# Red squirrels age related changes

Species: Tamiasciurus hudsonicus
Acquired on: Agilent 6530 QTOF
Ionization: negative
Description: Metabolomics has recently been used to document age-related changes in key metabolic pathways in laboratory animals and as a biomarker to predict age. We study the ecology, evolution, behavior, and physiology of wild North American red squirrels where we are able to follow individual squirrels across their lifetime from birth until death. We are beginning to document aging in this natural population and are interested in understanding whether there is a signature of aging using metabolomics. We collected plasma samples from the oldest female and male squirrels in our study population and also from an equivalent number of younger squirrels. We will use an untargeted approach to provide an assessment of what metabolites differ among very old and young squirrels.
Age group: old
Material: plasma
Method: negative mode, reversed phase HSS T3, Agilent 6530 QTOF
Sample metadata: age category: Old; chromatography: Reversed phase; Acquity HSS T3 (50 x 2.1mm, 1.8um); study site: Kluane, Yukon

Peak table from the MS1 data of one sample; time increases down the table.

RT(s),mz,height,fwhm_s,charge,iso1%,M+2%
766,575.213,1.9e3,5,-,-,-
766,373.151,9.0e3,5,1,21,-
766,359.172,3.8e3,5,-,-,-
767,497.240,1.9e3,5,1,34,-
767,329.108,1.8e3,8,-,-,-
773,229.144,6.9e3,5,1,11,-
775,359.174,2.1e3,5,-,-,-
776,509.239,7.5e3,6,1,30,-
776,345.156,2.3e3,6,-,-,-
776,157.086,7.4e3,6,1,14,-
778,201.113,1.1e4,6,1,11,-
778,171.102,1.7e3,6,-,-,-
780,273.171,1.1e4,5,1,16,-
780,173.118,8.4e3,5,1,11,-
780,185.118,2.1e3,6,-,-,-
784,405.176,5.4e3,5,1,24,-
784,413.173,2.2e3,6,-,-,-
785,423.202,2.5e3,5,1,26,-
786,214.108,8.7e3,5,1,14,-
786,497.240,1.8e3,5,1,34,-
787,579.242,2.8e3,5,1,27,12
787,130.949,1.8e3,18,-,-,-
788,575.213,1.8e3,6,1,31,-
790,201.113,1.2e4,5,1,13,-
790,445.207,4.8e3,6,1,28,-
790,265.851,1.7e3,54,-,-,-
790,209.094,2.8e3,10,-,-,-
790,530.278,2.3e3,8,1,43,-
790,453.174,1.9e3,4,-,-,-
791,313.121,3.1e3,5,-,-,-
791,409.133,3.0e3,34,-,-,-
792,537.234,1.1e4,5,1,30,9
792,102.956,1.9e3,146,-,-,-
792,415.179,1.7e3,13,1,34,21
796,227.091,3.1e3,5,-,-,-
797,200.129,1.2e4,5,-,-,-
797,227.093,3.9e3,4,-,-,-
797,217.060,1.8e3,6,-,-,-
798,273.170,4.5e3,6,1,17,-
798,261.171,3.4e3,5,1,18,-
799,521.204,1.9e3,5,1,34,-
800,213.113,4.4e3,5,1,17,-
800,669.347,2.0e3,9,1,46,-
801,229.144,2.2e3,4,-,-,-
802,513.269,1.8e3,7,-,-,-
803,391.103,1.7e3,6,-,-,-
804,527.250,1.7e3,7,1,27,-
806,231.159,2.0e3,5,-,-,-
807,291.145,2.9e3,6,-,-,-
807,445.205,1.8e3,5,-,-,-
808,164.927,1.8e3,206,-,-,-
809,203.129,4.9e3,6,1,11,-
810,223.096,2.3e3,7,-,-,-
811,227.128,2.2e3,6,1,19,-
812,271.154,3.2e3,6,1,18,-
813,523.219,4.7e3,5,1,27,-
814,411.238,8.2e3,5,1,25,-
814,401.209,5.9e3,5,1,30,40
814,530.278,2.5e3,8,1,35,-
814,231.156,1.9e3,5,-,-,-
815,273.170,1.1e4,7,1,18,-
815,297.131,4.0e3,5,1,14,-
815,129.092,2.6e3,5,-,-,-
815,265.120,2.3e3,5,-,-,-
815,313.120,2.2e3,5,1,23,-
815,405.192,1.0e4,5,1,27,6
815,287.103,1.9e3,6,-,-,-
815,167.144,1.8e3,5,-,-,-
816,422.182,2.0e3,5,1,33,-
817,507.224,2.2e3,17,-,-,-
819,173.117,2.4e3,6,-,-,-
820,169.087,3.8e3,6,-,-,-
821,199.133,5.5e3,5,-,-,-
822,359.171,1.1e4,5,1,23,-
822,251.071,2.9e3,6,1,22,-
822,163.076,2.3e3,6,-,-,-
823,309.103,2.5e3,14,1,19,-
823,213.112,2.1e3,5,1,16,-
823,511.255,8.1e3,6,1,42,-
823,213.113,1.8e3,6,1,19,-
825,253.106,3.2e3,6,-,-,-
826,271.154,2.6e3,9,-,-,-
826,327.144,1.9e3,6,-,-,-
827,387.202,8.2e3,9,1,23,6
827,219.845,1.7e3,7,-,-,-
828,525.241,2.4e3,5,-,-,-
830,134.865,1.8e3,4,-,-,-
830,419.229,2.7e3,12,1,26,-
831,375.181,1.9e3,11,1,29,-
831,447.223,1.7e3,20,1,34,-
832,303.145,4.2e3,5,-,-,-
832,190.928,1.9e3,36,-,-,-
834,431.194,2.4e3,5,1,19,-
835,385.187,9.6e3,5,1,23,7
837,309.103,1.9e3,11,-,-,-
838,411.091,2.4e3,17,-,-,-
840,669.343,2.2e3,11,1,42,-
840,263.071,6.9e3,5,1,21,-
840,381.227,3.3e3,6,1,24,-
841,581.258,2.9e3,5,1,33,20
841,525.264,2.1e3,13,1,35,-
842,424.197,4.3e3,7,-,-,-
842,331.192,2.8e3,4,1,33,-
842,493.155,2.8e3,6,1,43,-
842,475.195,2.6e3,6,1,27,-
842,225.112,4.9e3,7,1,17,-
842,486.068,1.8e3,6,1,48,63
843,711.283,2.2e3,7,1,37,-
844,229.144,6.5e3,5,1,11,-
845,385.186,3.2e3,6,1,29,-
846,667.334,1.0e4,9,1,39,-
846,709.270,3.0e3,8,-,-,-
847,561.231,3.9e3,4,1,49,18
847,519.297,2.7e3,5,1,29,-
847,551.203,1.9e3,5,1,28,-
847,673.321,1.9e3,4,-,-,-
848,183.103,3.9e3,6,-,-,-
848,317.929,7.0e3,5,1,15,94
848,431.227,2.4e3,6,1,31,-
849,337.163,8.3e3,5,1,22,-
849,215.045,7.0e3,6,1,10,35
849,293.063,3.4e3,7,-,-,-
849,377.941,2.8e3,5,-,-,-
849,321.922,2.4e3,5,-,-,-
849,405.158,2.4e3,4,-,-,-
849,219.847,2.2e3,69,-,-,-
849,313.121,2.1e3,6,-,-,-
849,379.938,1.9e3,5,-,-,-
849,391.958,1.8e3,6,-,-,-
849,253.076,3.2e3,6,1,21,-
849,327.957,2.4e3,6,-,-,-
849,427.228,1.7e3,6,-,-,-
850,287.045,3.0e3,7,-,-,-
851,164.836,2.3e3,9,-,-,-
851,441.176,1.8e3,9,1,26,-
852,491.229,3.4e3,5,1,31,-
852,349.202,2.2e3,7,1,27,-
852,273.170,4.5e3,5,1,14,-
852,523.220,2.8e3,6,1,28,-
852,265.851,2.0e3,87,-,-,-
853,231.159,8.5e3,5,1,13,-
855,320.154,1.9e3,6,-,-,-
855,229.144,1.8e3,6,1,17,-
857,427.161,2.6e3,7,1,25,-
858,269.139,4.4e3,5,1,19,-
859,134.865,1.9e3,62,-,-,-
860,213.113,4.0e3,5,-,-,-
860,225.111,2.2e3,8,-,-,-
861,343.140,1.2e4,5,1,32,8
861,479.229,2.0e3,9,1,37,-
861,246.153,4.8e3,5,1,15,-
861,711.284,4.6e3,7,-,-,-
863,525.259,2.6e3,7,-,-,-
863,712.287,1.7e3,7,-,-,-
864,509.239,8.2e3,7,1,30,-
864,685.272,3.5e3,13,1,45,-
866,521.237,2.8e3,6,-,-,-
867,433.208,6.3e3,5,1,22,6
868,493.244,7.9e3,5,1,29,14
868,173.118,2.6e3,5,-,-,-
868,441.180,2.0e3,7,1,25,-
868,525.243,1.7e3,4,-,-,-
869,273.170,3.1e3,5,1,20,-
869,201.113,9.6e3,5,1,13,-
870,263.070,3.9e3,6,1,20,-
870,516.287,2.0e3,7,-,-,-
872,507.224,5.3e3,9,1,34,-
872,187.134,3.0e3,6,-,-,-
872,660.302,2.3e3,8,1,47,-
874,653.355,3.2e3,5,1,45,-
875,377.197,6.2e3,5,1,30,-
875,639.340,1.7e3,4,1,41,-
875,347.185,2.3e3,6,1,21,-
876,433.208,4.6e3,5,1,29,-
877,527.250,4.2e3,6,1,32,-
877,491.229,1.7e3,5,1,29,-
878,229.144,1.2e4,6,1,13,-
879,297.132,1.7e3,5,1,21,-
879,321.077,1.7e3,9,-,-,-
879,413.175,1.9e3,5,-,-,-
880,539.249,2.6e3,7,1,30,-
881,359.134,2.4e3,6,-,-,-
882,479.229,2.8e3,8,1,33,-
883,205.839,4.6e3,87,-,-,-
883,102.956,1.9e3,58,-,-,-
884,200.071,2.0e3,4,-,-,-
884,653.355,2.3e3,5,1,38,-
886,527.250,5.2e3,9,1,25,-
887,387.202,2.1e3,6,1,29,-
887,473.240,2.9e3,5,1,30,-
888,221.082,9.3e3,5,1,18,-
889,255.159,1.7e3,12,-,-,-
889,427.197,2.6e3,6,1,29,-
890,579.243,2.8e3,6,1,31,-
890,269.839,1.7e3,74,-,-,-
891,441.177,2.5e3,10,1,25,-
891,547.218,1.7e3,6,1,29,-
891,491.229,2.3e3,6,1,34,-
892,525.237,9.5e3,5,1,30,-
893,721.341,2.3e3,4,1,35,-
895,215.869,2.0e3,85,-,-,-
896,259.191,3.5e3,5,-,-,-
896,227.128,1.9e3,5,-,-,-
898,221.946,2.3e3,161,-,-,-
898,180.973,2.1e3,61,-,-,-
898,171.102,6.8e3,8,1,15,-
898,273.171,2.9e3,5,1,20,-
898,209.834,1.7e3,61,-,-,-
899,467.193,5.6e3,5,1,27,-
899,243.160,4.0e3,4,1,10,-
900,387.202,6.7e3,5,1,18,-
902,225.113,5.4e3,6,-,-,-
902,181.123,3.1e3,5,1,14,-
902,163.112,2.2e3,5,-,-,-
902,429.195,1.8e3,9,-,-,-
902,253.143,1.8e3,8,-,-,-
903,383.114,6.9e3,5,1,20,-
903,184.106,1.8e3,8,-,-,-
903,345.155,1.9e3,4,1,23,-
904,197.118,2.4e3,4,-,-,-
904,134.865,1.9e3,182,-,-,-
904,523.226,1.9e3,6,1,36,-
905,481.243,3.6e3,5,1,27,-
905,653.354,3.0e3,5,1,40,-
905,215.129,1.2e4,5,1,14,-
905,507.224,3.7e3,8,1,32,-
905,525.247,3.1e3,9,1,31,-
906,207.836,4.5e3,86,-,-,-
906,251.096,2.1e3,10,-,-,-
907,226.144,4.7e3,5,-,-,-
907,581.257,3.2e3,5,1,31,-
908,433.233,1.9e3,3,-,-,-
909,365.121,3.9e3,4,-,-,-
910,673.307,2.7e3,6,1,41,-
910,361.201,2.5e3,5,1,28,-
910,273.170,4.6e3,5,1,15,-
910,493.243,4.4e3,5,1,31,15
910,164.836,2.3e3,12,-,-,-
910,364.039,1.8e3,8,-,-,-
911,160.842,7.2e3,14,-,-,-
911,427.197,3.5e3,5,1,31,-
912,509.240,8.0e3,41,-,-,-
912,549.264,6.5e3,7,-,-,-
912,325.133,6.3e3,8,1,22,20
912,329.071,4.6e3,7,1,24,-
912,533.222,2.0e3,6,1,32,-
912,179.841,1.8e3,5,-,-,-
912,542.228,1.7e3,5,-,-,-
912,255.822,1.1e4,6,1,9,87
912,733.412,1.0e4,5,1,38,17
912,345.168,6.8e3,4,1,25,-
912,191.860,4.5e3,5,-,-,-
912,358.007,3.7e3,6,1,33,-
912,185.155,3.7e3,5,-,-,-
912,449.998,3.5e3,6,1,26,79
912,548.187,3.0e3,5,-,-,-
912,350.045,2.6e3,6,-,-,-
912,525.263,2.5e3,4,1,33,-
912,579.243,2.4e3,7,-,-,-
912,401.217,2.2e3,9,1,25,-
912,979.527,2.2e3,5,1,54,21
912,765.358,2.0e3,5,1,39,25
912,575.322,1.9e3,5,1,34,-
912,134.891,1.9e3,35,-,-,-
913,167.144,1.3e4,6,1,13,-
913,195.812,1.2e4,5,-,-,-
913,348.045,7.7e3,6,-,-,-
913,543.250,6.5e3,6,1,29,16
913,199.805,6.5e3,5,-,-,-
913,727.396,5.5e3,5,1,40,15
913,539.238,5.2e3,7,1,28,46
913,414.022,3.6e3,7,1,25,50
913,359.184,3.5e3,9,-,-,-
913,259.816,3.3e3,6,-,-,-
913,387.992,3.0e3,5,-,-,-
913,985.546,2.3e3,5,1,47,24
913,349.060,2.2e3,4,-,-,-
913,319.040,2.1e3,7,1,18,51
913,801.397,1.9e3,6,1,48,-
913,352.018,1.8e3,6,-,-,-
913,503.259,1.8e3,5,1,40,-
913,162.839,6.6e3,13,-,-,-
913,415.197,3.0e3,6,1,22,-
913,193.856,3.0e3,6,-,-,-
913,529.263,1.7e3,7,-,-,-
914,289.102,5.5e3,8,-,-,-
914,149.133,2.7e3,6,-,-,-
914,374.067,3.3e3,9,1,24,-
914,251.097,1.8e3,8,-,-,-
915,359.103,4.3e3,10,-,-,-
915,275.150,4.0e3,5,1,15,-
916,221.118,4.6e3,5,1,17,-
916,187.133,2.6e3,5,-,-,-
916,683.256,2.0e3,10,1,42,-
917,441.178,3.0e3,8,-,-,-
917,193.089,2.6e3,7,-,-,-
917,523.234,1.7e3,11,-,-,-
919,265.851,2.0e3,43,-,-,-
921,495.257,1.9e3,16,-,-,-
921,523.231,1.7e3,7,-,-,-
923,329.162,4.0e3,6,1,22,-
923,751.255,2.1e3,93,1,42,-
924,669.347,1.7e3,3,1,43,-
926,399.194,4.6e3,6,1,29,38
926,199.133,1.9e3,6,-,-,-
927,409.223,5.3e3,5,1,23,13
928,257.175,3.0e3,5,1,30,-
928,690.307,2.3e3,8,1,31,-
929,510.252,8.1e3,8,-,-,-
929,215.869,2.2e3,41,-,-,-
930,689.302,5.3e3,8,-,-,-
930,269.141,3.7e3,5,1,15,-
931,329.144,1.9e3,3,-,-,-
932,251.093,2.3e3,10,1,26,-
933,305.161,3.6e3,6,1,22,-
933,271.155,8.0e3,5,1,17,-
935,351.090,1.8e3,5,-,-,-
935,242.947,1.7e3,26,-,-,-
936,581.257,2.2e3,6,1,38,-
936,515.277,1.9e3,5,-,-,-
936,102.956,1.8e3,46,-,-,-
936,185.118,1.1e4,5,1,13,-
936,391.211,6.3e3,5,1,25,7
936,313.120,4.6e3,5,1,17,-
936,381.185,2.9e3,5,1,22,43
937,173.118,7.1e3,5,1,11,-
938,425.181,1.7e3,6,-,-,-
938,229.144,9.8e3,5,1,15,-
939,667.333,3.6e3,9,1,46,-
939,359.185,2.5e3,9,1,32,-
940,523.255,4.0e3,7,1,35,28
940,567.317,1.9e3,6,-,-,-
942,227.128,6.0e3,5,1,15,-
942,507.225,2.4e3,6,1,34,-
944,309.098,1.7e3,12,-,-,-
945,441.177,1.1e4,5,1,24,-
946,515.287,3.8e3,9,1,36,-
946,499.290,2.4e3,5,-,-,-
947,401.216,2.2e3,5,1,28,-
948,313.120,1.1e4,5,1,18,-
948,415.197,2.8e3,6,1,26,-
948,461.236,2.0e3,5,1,38,-
948,671.293,1.7e3,7,1,45,-
948,387.203,1.7e3,5,-,-,-
948,527.251,1.7e3,6,1,38,-
949,411.237,2.5e3,5,1,26,-
950,497.274,2.7e3,5,1,35,-
950,401.213,2.2e3,8,-,-,-
952,493.243,2.7e3,10,1,30,-
953,187.133,6.9e3,5,1,16,-
953,309.092,2.2e3,7,-,-,-
954,275.092,3.0e3,5,-,-,-
954,272.169,4.1e3,5,1,22,9
955,509.241,9.9e3,14,-,-,-
956,253.144,7.0e3,5,1,19,-
956,535.252,3.0e3,12,1,34,-
956,273.077,3.6e3,5,1,20,-
956,309.088,2.3e3,2,-,-,-
956,685.273,2.0e3,11,1,40,-
957,687.287,3.0e3,10,1,39,-
959,229.144,6.0e3,6,1,16,-
959,242.176,9.7e3,5,-,-,-
960,495.260,1.3e4,5,1,27,-
960,689.302,5.1e3,8,1,60,-
960,530.279,4.6e3,14,-,-,-
960,407.207,2.1e3,5,1,31,-
961,226.144,6.9e3,5,-,-,-
961,331.155,4.5e3,5,1,22,-
961,510.244,3.2e3,13,-,-,-
962,533.239,2.0e3,5,1,36,-
962,243.076,1.1e4,6,1,13,35
962,263.071,4.5e3,20,1,19,-
962,436.156,2.0e3,4,-,-,-
962,186.243,1.9e3,5,-,-,-
962,310.988,1.8e3,5,-,-,-
963,268.041,4.6e3,5,-,-,-
963,221.095,4.5e3,5,1,13,39
963,309.983,4.1e3,5,-,-,-
963,315.076,3.0e3,7,1,25,-
963,139.112,3.0e3,6,-,-,-
963,321.093,2.8e3,4,-,-,-
963,311.981,2.5e3,6,-,-,-
963,275.090,2.0e3,5,-,-,-
963,329.161,6.8e3,4,1,23,-
963,167.107,5.9e3,5,1,12,-
963,330.040,1.9e3,7,1,35,-
964,507.224,4.1e3,5,1,40,-
966,271.191,2.9e3,7,1,17,-
966,647.305,1.8e3,7,1,40,-
968,525.243,1.9e3,5,1,37,-
969,401.216,2.3e3,6,1,29,-
969,331.191,2.0e3,5,1,33,-
971,293.152,5.1e3,4,1,20,33
971,325.165,5.1e3,5,1,16,-
971,315.135,1.7e3,5,-,-,-
971,533.237,7.4e3,5,1,33,-
972,565.262,2.8e3,5,1,33,-
972,427.197,1.2e4,7,1,26,-
973,323.117,4.1e3,15,-,-,-
974,429.208,2.3e3,11,1,23,-
